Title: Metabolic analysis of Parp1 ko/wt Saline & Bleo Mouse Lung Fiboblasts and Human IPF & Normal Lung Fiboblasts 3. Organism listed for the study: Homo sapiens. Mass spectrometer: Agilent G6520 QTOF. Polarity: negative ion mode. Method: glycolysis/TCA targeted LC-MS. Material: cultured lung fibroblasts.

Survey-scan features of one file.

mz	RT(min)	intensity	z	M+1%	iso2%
644.597	2.25	2.2e4	-	-	-
594.510	2.25	7.4e3	-	-	-
297.046	2.27	7.0e4	1	29	21
413.285	2.27	7.2e3	1	32	-
692.620	2.27	4.2e3	-	-	-
463.303	2.27	4.0e3	1	34	-
371.065	2.28	9.1e3	1	37	-
611.543	2.28	7.0e3	-	-	-
373.052	2.28	5.5e3	-	-	-
473.217	2.30	8.1e3	1	38	-
416.307	2.30	5.2e3	-	-	-
445.185	2.32	2.1e4	1	29	7
461.289	2.32	7.6e3	-	-	-
253.089	2.37	4.3e3	-	-	-
656.562	2.42	7.0e3	-	-	-
603.479	2.42	4.2e3	-	-	-
657.548	2.42	3.6e3	1	65	-
682.587	2.43	6.3e4	1	46	47
680.573	2.43	2.9e4	-	-	-
586.495	2.43	1.7e4	1	35	43
600.510	2.43	6.4e3	-	-	-
421.142	2.43	5.2e3	1	24	-
570.466	2.43	5.2e3	1	48	-
602.508	2.43	3.5e3	-	-	-
572.480	2.45	6.2e4	1	37	43
793.167	2.45	5.9e4	1	70	93
867.186	2.45	3.0e4	1	85	105
423.073	2.45	4.3e3	1	41	58
719.148	2.47	7.7e4	1	64	84
413.245	2.47	4.6e3	-	-	-
645.129	2.48	6.7e4	1	61	76
571.110	2.48	4.4e4	1	49	66
497.091	2.48	1.6e4	1	49	66
391.260	2.48	4.1e3	1	23	-
581.957	2.51	5.8e3	1	14	-
1005.970	2.51	3.4e3	1	32	-
955.972	2.53	6.4e5	1	19	33
479.219	2.53	2.8e4	1	33	40
940.000	2.53	2.4e4	1	20	-
965.998	2.53	2.2e4	-	-	-
855.977	2.53	1.9e4	1	20	32
248.972	2.53	4.5e3	-	-	-
715.972	2.53	4.2e3	-	-	-
728.996	2.53	3.9e3	1	19	-
755.983	2.53	3.8e3	1	20	42
768.528	2.55	4.5e4	1	38	-
530.299	2.55	1.5e4	1	31	41
558.330	2.55	6.7e3	1	31	35
123.044	2.56	3.7e4	1	10	-
121.031	2.56	1.7e4	-	-	-
409.309	2.56	1.1e4	1	34	-
480.304	2.56	4.0e3	-	-	-
554.344	2.58	3.7e4	1	28	-
229.086	2.58	2.7e4	1	18	-
153.054	2.58	1.9e4	1	12	-
582.375	2.58	1.5e4	1	33	-
199.075	2.58	7.7e3	-	-	-
706.634	2.58	7.3e3	-	-	-
596.524	2.58	6.4e3	1	41	16
233.154	2.58	4.7e3	-	-	-
814.539	2.58	4.6e3	1	53	-
704.604	2.58	4.1e3	1	42	-
772.528	2.60	2.9e5	1	47	-
259.096	2.60	2.6e4	1	17	-
761.557	2.60	2.0e4	-	-	-
802.573	2.60	1.8e4	1	55	-
818.584	2.60	1.6e4	1	53	49
800.557	2.60	1.2e4	1	46	-
798.546	2.60	7.6e3	1	54	-
817.573	2.60	6.1e3	-	-	-
805.585	2.60	5.2e3	-	-	-
774.543	2.61	3.9e5	1	46	-
790.540	2.61	2.7e5	1	46	-
792.558	2.61	1.3e5	1	41	-
788.524	2.61	1.1e5	1	48	-
770.521	2.61	2.6e4	1	53	-
846.619	2.61	3.4e3	-	-	-
746.513	2.63	9.1e5	1	47	-
776.557	2.63	1.8e5	1	41	-
778.571	2.63	6.8e4	1	43	20
794.567	2.63	5.6e4	1	42	16
760.521	2.63	2.6e4	-	-	-
786.511	2.63	1.3e4	1	49	-
748.527	2.65	6.3e5	1	42	-
750.543	2.65	4.3e5	1	42	15
762.510	2.65	2.8e5	1	46	-
764.524	2.65	1.9e5	1	41	-
736.508	2.65	3.6e4	1	53	-
734.513	2.65	7.8e3	1	52	-
303.232	2.65	5.1e3	-	-	-
327.231	2.65	4.7e3	1	29	-
806.586	2.65	4.1e3	1	43	-
707.637	2.65	3.6e3	-	-	-
722.513	2.66	6.6e5	1	44	16
766.539	2.66	3.5e5	1	45	17
732.503	2.66	4.1e3	1	59	-
821.591	2.66	3.8e3	-	-	-
738.508	2.68	1.7e5	1	43	26
720.496	2.68	4.7e4	1	49	-
714.508	2.73	4.9e4	1	42	-
